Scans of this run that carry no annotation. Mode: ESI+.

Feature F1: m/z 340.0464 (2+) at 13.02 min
69.0701|209
71.0371|999
73.0342|525
84.0808|213
91.6214|480
91.9048|206
101.6189|203
107.9529|222
140.0612|243
148.9850|255
158.1442|204
163.6455|237
186.4451|213
251.7621|258
269.3506|241
270.0920|254
326.6566|235
349.6012|229

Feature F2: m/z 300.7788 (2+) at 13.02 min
58.0654|999
59.0687|42
140.1434|455
141.1467|59
263.7329|70
264.2345|51
321.2755|60
347.2913|50
348.2862|48
460.4120|148
461.4152|80
486.4279|73
487.4308|36

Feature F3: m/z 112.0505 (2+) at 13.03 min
69.0448|33
94.0400|7
95.0240|82
112.0506|999

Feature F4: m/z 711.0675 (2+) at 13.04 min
71.0371|149
88.0636|96
177.0435|999
179.0406|673
181.0379|33
283.0505|107
285.0469|120

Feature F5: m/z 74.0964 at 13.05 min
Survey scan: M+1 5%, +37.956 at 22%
74.0601|36
74.0965|999

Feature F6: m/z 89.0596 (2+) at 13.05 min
58.0290|33
61.0108|31
68.9334|26
71.0685|29
72.0445|133
72.0808|160
72.9371|213
74.9977|53
75.4960|36
77.9988|151
84.5015|39
87.0041|566
89.0597|999
90.9478|125
96.0096|41
98.0135|26
99.9481|41
108.9584|160

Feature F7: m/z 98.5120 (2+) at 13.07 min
56.0498|83
56.9651|234
57.0450|104
57.9350|43
70.0652|189
72.9371|77
77.9987|161
81.0447|101
84.0808|90
87.0041|999
90.9477|90
91.6222|83
96.0093|114
108.9583|34
113.9638|604
116.9859|43
131.9743|231
134.9966|34

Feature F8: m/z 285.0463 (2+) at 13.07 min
57.0702|60
69.0700|62
71.0856|52
81.0699|55
95.0856|77
109.1013|54
153.0408|999

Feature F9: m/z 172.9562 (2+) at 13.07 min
59.0494|57
74.0600|115
90.9032|389
108.9138|71
126.9244|31
128.1071|50
131.9298|528
149.9404|999
156.1384|31
167.9507|52

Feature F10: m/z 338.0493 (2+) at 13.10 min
59.0280|150
68.3872|145
70.2963|139
71.0371|999
72.7675|141
97.6850|160
118.4596|138
123.7479|150
130.7247|142
134.5658|154
144.0608|136
149.1320|141
149.2092|134
182.0816|328
183.0848|312
278.0600|179
280.5169|161
354.0747|177

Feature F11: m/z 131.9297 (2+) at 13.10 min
62.9293|62
72.0445|38
72.0808|111
86.0059|33
90.0549|35
90.9033|999
108.9139|225
114.0550|37
121.9663|52
126.9244|60
131.9299|133
149.9405|207

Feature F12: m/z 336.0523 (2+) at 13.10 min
50.5238|433
57.8130|390
62.6028|413
70.8917|515
71.0328|415
71.0372|999
113.4229|519
140.8174|480
168.2488|522
177.0438|758
201.8885|517
289.8689|676

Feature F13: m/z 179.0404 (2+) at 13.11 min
58.0654|943
72.0808|999
86.0964|548
91.6230|146
92.0261|796
100.1121|451
109.1011|220
118.9673|181
119.0857|383
121.1009|126
133.1011|128
134.0731|566
137.0821|144
137.9228|564
149.8404|140
155.9335|841
161.0961|188
164.0401|168

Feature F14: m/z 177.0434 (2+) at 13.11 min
59.0494|43
81.0699|42
94.0652|45
94.8989|108
96.9951|32
116.9721|60
118.9673|34
120.0807|34
121.1012|57
131.0857|39
135.9264|454
149.0235|119
153.9370|999
159.0807|42
160.0760|42
171.9475|48
195.4194|34

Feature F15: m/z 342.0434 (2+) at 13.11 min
70.0652|963
73.0342|42
74.0964|384
86.0964|252
91.6228|45
97.3391|36
98.0601|44
107.6806|35
132.7763|37
137.0460|61
183.1497|119
219.1717|33
228.5854|31
229.1545|999
280.5857|33
352.2031|34

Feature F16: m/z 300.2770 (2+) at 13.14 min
58.0654|999
140.1435|500
263.7328|97
321.2755|77
347.2912|54
348.2864|75
460.4120|231
461.4150|38
486.4279|92

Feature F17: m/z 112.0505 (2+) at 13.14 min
69.0448|30
70.9579|7
94.0400|8
95.0240|87
112.0506|999

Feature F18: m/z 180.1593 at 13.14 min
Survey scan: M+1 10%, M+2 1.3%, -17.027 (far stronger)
79.0799|622
111.0078|884
111.0920|869
137.1074|999
137.1611|550
138.0662|949
139.1231|735

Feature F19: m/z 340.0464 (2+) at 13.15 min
59.0606|418
71.0371|922
73.0342|999
83.8955|194
91.6213|244
95.2767|180
98.4966|208
117.2159|192
117.3629|205
117.5252|201
122.6387|228
133.2311|205
165.1994|183
207.2128|209
221.1876|204
285.7682|248
306.7119|207
362.3941|228

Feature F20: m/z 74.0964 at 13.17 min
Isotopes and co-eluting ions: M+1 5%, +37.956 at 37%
56.0498|10
74.0965|999

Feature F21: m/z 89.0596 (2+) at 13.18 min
58.0290|38
59.3017|25
68.8043|24
70.8271|26
70.9523|24
72.0444|63
72.0808|113
72.9371|194
74.9976|119
75.4959|39
77.9988|117
87.0041|403
89.0597|999
90.9476|61
91.6224|120
96.0093|35
99.9480|36
108.9583|133

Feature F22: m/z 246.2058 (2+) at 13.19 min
60.0810|85
85.0284|999
85.0648|49
102.0913|88
187.0965|113
246.2059|84

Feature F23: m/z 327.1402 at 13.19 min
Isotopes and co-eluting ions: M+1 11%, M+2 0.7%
59.0606|999
137.0459|34

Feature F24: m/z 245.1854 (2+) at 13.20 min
86.0964|999
132.1020|33

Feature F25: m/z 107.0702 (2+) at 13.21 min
58.8760|33
62.8765|33
63.0442|72
66.4315|30
71.9014|32
89.0597|999
91.6232|93
111.7778|36

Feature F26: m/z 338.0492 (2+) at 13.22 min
71.0371|999
94.7886|139
123.0918|134
140.3049|166
142.2542|139
154.0864|149
155.0898|230
177.0442|184
182.0814|196
184.7782|134
212.7690|159
214.0607|150
223.4738|145
244.6993|141
256.2633|599
284.4683|155
322.0452|183
343.4462|165

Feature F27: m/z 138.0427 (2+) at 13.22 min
95.0434|22
111.0383|46
120.0386|47
138.0431|999

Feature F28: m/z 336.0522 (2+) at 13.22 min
56.8972|197
66.8300|258
69.5915|231
71.0371|999
80.9478|247
95.1683|231
119.7644|229
128.3594|259
137.5399|302
138.1913|232
159.3851|228
183.8889|271
194.9628|273
197.6416|302
202.8400|263
208.0015|280
278.7919|309
358.6128|305

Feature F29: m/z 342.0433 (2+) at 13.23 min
70.0652|180
74.0964|999
86.0964|44
137.0459|281
229.1546|135

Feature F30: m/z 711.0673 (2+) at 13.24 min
71.0371|140
88.0635|69
177.0436|999
179.0406|673
181.0378|64
283.0496|108
285.0466|161
287.0433|44
338.0493|82

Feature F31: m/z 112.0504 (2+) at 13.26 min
69.0448|31
70.9579|6
94.0400|8
95.0240|86
112.0505|999

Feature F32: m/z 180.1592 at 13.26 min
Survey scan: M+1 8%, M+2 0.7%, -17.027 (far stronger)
50.9939|441
70.0653|687
120.0808|839
131.0726|721
134.0964|720
137.1076|622
138.0667|698
148.0756|999
165.0790|709

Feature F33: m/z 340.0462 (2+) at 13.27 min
59.0606|249
67.1219|212
71.0370|999
73.0341|955
86.8065|224
88.2928|230
91.6215|347
95.9861|231
97.3625|230
101.3006|207
147.6830|250
172.5570|253
200.3516|256
204.1241|262
252.9456|252
261.7804|261
307.1559|293
316.7945|282

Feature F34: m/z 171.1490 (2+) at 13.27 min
55.0546|45
58.0654|228
70.0652|16
72.0444|341
72.0808|21
81.0699|37
83.0855|95
89.0709|515
96.0808|28
98.0964|59
111.0917|30
112.0950|58
113.1074|17
115.0868|18
153.1385|24
154.1226|78
171.1492|999

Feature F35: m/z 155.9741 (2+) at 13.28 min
58.0654|32
70.9579|280
72.9371|59
88.9684|123
90.9477|73
111.9844|330
129.9951|96
132.9583|788
150.9689|999
155.9741|91
168.9794|35
173.9848|71

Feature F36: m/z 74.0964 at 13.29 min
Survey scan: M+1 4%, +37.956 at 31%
74.0601|36
74.0964|999

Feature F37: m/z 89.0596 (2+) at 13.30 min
58.0290|47
62.3826|25
67.5125|27
72.0445|51
72.0808|69
72.9372|152
74.9976|73
77.9988|57
86.1663|26
87.0040|377
89.0597|999
90.9477|128
99.9482|49
108.9584|37

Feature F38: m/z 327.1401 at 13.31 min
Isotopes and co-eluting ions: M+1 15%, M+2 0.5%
59.0606|999
137.0459|36

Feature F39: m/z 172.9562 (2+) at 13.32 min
74.0600|780
83.0855|41
90.9032|429
100.0757|31
108.9138|84
131.9298|616
149.9404|999
156.1384|108
167.9508|57

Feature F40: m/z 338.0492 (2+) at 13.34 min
71.0371|999
73.0342|259
91.6213|408
91.6238|165
97.6922|145
105.7928|152
133.6946|147
139.4752|158
149.4132|153
154.0863|287
155.0897|180
157.8072|137
165.1709|143
182.0814|187
183.0847|327
209.9344|136
230.8186|134
346.6719|161

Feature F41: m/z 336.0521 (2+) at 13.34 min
71.0371|383
73.5488|184
89.6064|187
104.0528|474
120.0810|789
129.5053|219
150.4626|189
153.3732|180
188.0707|999
193.2098|187
233.4101|199
242.0763|193
258.6137|188
260.9310|231
261.6346|230
263.1817|214
299.2984|251
340.3441|222

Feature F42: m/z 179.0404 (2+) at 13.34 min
59.0494|97
72.0807|105
91.6213|489
92.0261|78
95.0854|112
109.1012|115
121.0648|83
133.1010|96
137.0458|315
137.0593|78
137.0958|85
137.9231|412
138.0429|243
138.0491|999
155.9333|496
161.0959|140
161.1327|115
164.0400|124

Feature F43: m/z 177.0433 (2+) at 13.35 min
59.0494|53
81.1491|34
88.7154|33
92.5333|37
94.0652|74
94.8990|58
113.6724|32
116.9720|42
118.9676|60
131.0857|57
132.0280|34
135.9266|588
153.9370|999
155.3008|35
159.0804|67
159.1169|71
160.0757|917
171.9475|56

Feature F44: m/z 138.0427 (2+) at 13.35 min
95.0433|30
110.0350|19
111.0383|44
120.0386|39
138.0431|999

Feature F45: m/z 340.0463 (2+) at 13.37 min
59.0606|260
62.4141|218
66.0877|224
71.0370|999
73.0341|593
79.7471|246
80.5189|240
90.7067|216
91.6221|423
108.0282|223
132.3841|248
141.9716|267
150.9810|233
166.2658|234
179.0409|459
204.1426|243
275.2257|265
313.2182|263

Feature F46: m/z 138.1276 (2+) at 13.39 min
56.0498|35
91.6222|46
95.0433|45
109.1013|41
110.0349|30
111.0381|66
120.0387|71
138.1277|999

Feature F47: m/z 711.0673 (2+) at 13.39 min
71.0371|166
88.0636|48
177.0435|999
179.0406|675
181.0378|85
264.2682|76
283.0500|98
285.0468|140
287.0436|46
338.0501|49
340.0460|36

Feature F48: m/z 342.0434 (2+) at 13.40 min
70.0652|191
74.0964|999
86.0964|55
137.0459|256
229.1546|96
282.0697|62

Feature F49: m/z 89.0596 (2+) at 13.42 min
52.2827|27
55.9347|47
71.5598|30
71.9403|33
72.0444|177
72.0808|148
72.9371|288
74.9976|68
75.4960|52
77.9989|58
87.0040|597
89.0597|999
90.9477|142
93.4034|26
95.4605|31
96.0093|68
99.9481|36
108.9584|187

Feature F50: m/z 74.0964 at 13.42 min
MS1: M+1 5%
74.0600|41
74.0964|999

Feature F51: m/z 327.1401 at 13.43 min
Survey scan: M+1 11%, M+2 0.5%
59.0606|999
137.0458|35

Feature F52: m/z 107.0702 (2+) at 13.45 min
61.1679|31
63.0442|144
63.9292|33
69.2947|42
77.2409|33
83.0864|32
89.0597|999
91.6232|88
96.6539|32
101.4467|34
102.8619|34
107.0704|58

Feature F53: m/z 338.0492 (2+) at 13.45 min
71.0371|999
73.0342|197
80.0762|123
93.7485|120
115.0940|122
119.2382|136
121.9087|125
153.9319|130
154.0863|130
177.0436|200
179.0415|152
182.0818|177
183.0851|157
210.9603|134
225.4147|139
241.5921|127
254.2169|163
278.8109|126

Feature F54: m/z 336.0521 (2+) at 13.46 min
56.0498|199
69.8496|150
71.0371|735
80.9479|155
86.0965|259
104.0529|348
120.0809|612
158.3941|170
159.0918|338
173.0348|150
188.0710|999
206.9152|153
237.3690|168
237.8778|175
238.0128|167
292.6098|173
307.1817|167
308.4683|164

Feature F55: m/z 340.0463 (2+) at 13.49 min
59.0607|102
71.0370|327
72.0808|999
73.0340|124
74.4660|64
102.2090|76
107.6336|93
123.1587|76
137.0460|344
155.8560|76
198.2333|73
224.3079|78
241.5863|100
255.9254|102
265.0367|78
312.8983|77
348.4690|84
355.3757|92

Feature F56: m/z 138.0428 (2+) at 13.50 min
95.0433|33
96.0443|45
111.0382|44
120.0386|44
138.0431|999

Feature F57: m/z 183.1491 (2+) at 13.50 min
138.1278|999
183.1493|134

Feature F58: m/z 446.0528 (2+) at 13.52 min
52.0873|37
71.0371|352
73.0341|140
88.0637|198
90.0607|99
177.0435|677
179.0406|999
181.0379|225
372.9789|33

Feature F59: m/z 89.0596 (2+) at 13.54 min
50.8711|26
55.9347|22
58.0289|31
58.6178|24
61.4174|20
66.4907|34
72.0444|114
72.0808|124
72.9371|129
74.9976|30
75.4961|25
76.7853|22
87.0041|339
87.2463|22
89.0597|999
90.9478|60
108.9584|122

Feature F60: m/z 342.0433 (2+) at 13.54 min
70.0652|128
74.0965|999
86.0965|36
137.0459|235
183.1493|33

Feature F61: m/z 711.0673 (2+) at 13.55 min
71.0371|163
88.0636|81
126.0549|67
144.0656|44
177.0436|999
179.0406|642
181.0376|64
264.2683|190
265.2715|37
283.0493|103
285.0469|154
338.0498|40

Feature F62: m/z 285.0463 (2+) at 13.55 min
57.0702|306
58.0654|311
69.0700|945
71.0492|237
81.0699|999
83.0855|420
95.0855|895
109.1012|448
111.1166|252
113.0964|247
121.1014|234
123.1170|447
133.1012|236
156.1384|399
197.1331|224
217.1957|270
225.2210|264
267.2114|253

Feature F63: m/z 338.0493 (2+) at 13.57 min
65.6809|194
71.0371|999
73.0341|279
92.3924|172
120.0182|187
121.7601|169
124.4060|168
159.0920|250
167.7489|173
171.0706|216
182.0816|294
197.2484|187
198.0389|176
232.6659|195
256.2630|369
267.3680|200
277.8913|220
313.4395|208

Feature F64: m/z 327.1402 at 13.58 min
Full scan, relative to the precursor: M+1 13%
59.0606|999
137.0459|38

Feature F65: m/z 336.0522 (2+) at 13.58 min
56.0497|52
71.0371|106
86.0964|85
104.0531|170
120.0809|313
130.0650|175
132.0809|164
143.1171|54
144.0809|253
159.0918|999
170.0602|597
186.8562|51
207.3088|61
212.1359|47
245.8762|49
293.1180|53
311.8257|55
343.2289|53

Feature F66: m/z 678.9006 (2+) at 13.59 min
96.0444|52
98.0601|44
121.0284|106
126.0550|298
138.0550|187
144.0656|245
151.0389|30
167.0339|75
168.0656|64
179.0340|32
186.0762|193
197.0445|64
204.0867|130
252.2684|103
264.2682|999
265.2717|84
274.0918|93
282.2788|126

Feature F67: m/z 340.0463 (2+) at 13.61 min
59.0606|999
71.0371|936
72.0808|374
73.0340|559
89.3400|153
90.0716|160
92.7697|152
120.2187|174
130.2159|227
159.7951|146
192.2813|167
210.6740|192
211.0492|148
241.4375|171
274.7466|181
286.6071|158
328.8724|179
345.9334|194

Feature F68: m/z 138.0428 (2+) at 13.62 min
69.0336|32
95.0433|36
96.0444|93
111.0382|47
120.0386|51
138.0432|999

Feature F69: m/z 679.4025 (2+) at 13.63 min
96.0444|56
98.0601|45
121.0285|113
126.0550|342
138.0550|224
144.0656|246
151.0390|30
167.0340|92
168.0656|70
179.0339|31
186.0762|215
197.0445|70
204.0867|140
252.2683|97
264.2682|999
265.2717|254
274.0919|83
282.2787|126

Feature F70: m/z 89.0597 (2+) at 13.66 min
63.5391|28
69.5992|27
72.0444|65
72.0808|28
72.4017|28
72.9372|155
75.4960|33
77.9989|30
87.0041|453
89.0597|999
90.9477|179
91.6221|29
96.0093|31
99.9480|38
101.6696|27
102.5395|31
104.2244|28
108.9582|47

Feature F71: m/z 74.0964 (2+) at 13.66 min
56.0498|36
57.0338|23
57.0450|144
74.0964|999

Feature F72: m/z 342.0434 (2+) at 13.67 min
70.0652|734
71.9889|101
73.0342|126
74.0964|824
90.2468|92
91.6217|999
120.3455|117
121.4567|100
132.8679|102
137.3294|102
139.3499|102
141.2809|104
145.5557|100
155.4432|103
158.7849|109
162.8491|94
282.0705|179
300.6099|115

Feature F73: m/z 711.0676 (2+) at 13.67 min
71.0372|124
88.0636|89
177.0436|999
179.0406|695
181.0378|66
264.2683|108
283.0498|110
285.0470|172

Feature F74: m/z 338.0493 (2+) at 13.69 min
71.0371|999
73.0342|220
81.1030|130
88.8482|129
91.6336|130
102.4825|145
110.0156|132
111.4577|140
120.4180|133
122.1123|147
125.6022|145
128.7563|143
137.3722|132
146.9951|136
152.0334|131
179.0402|185
254.3597|166
256.5634|173

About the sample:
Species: Mus musculus
Acquired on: Thermo Exactive Plus Orbitrap
Material: bone marrow-derived macrophages
Time: 9 h
Method: HILIC, positive mode
Treatment: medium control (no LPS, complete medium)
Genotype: wild type
Run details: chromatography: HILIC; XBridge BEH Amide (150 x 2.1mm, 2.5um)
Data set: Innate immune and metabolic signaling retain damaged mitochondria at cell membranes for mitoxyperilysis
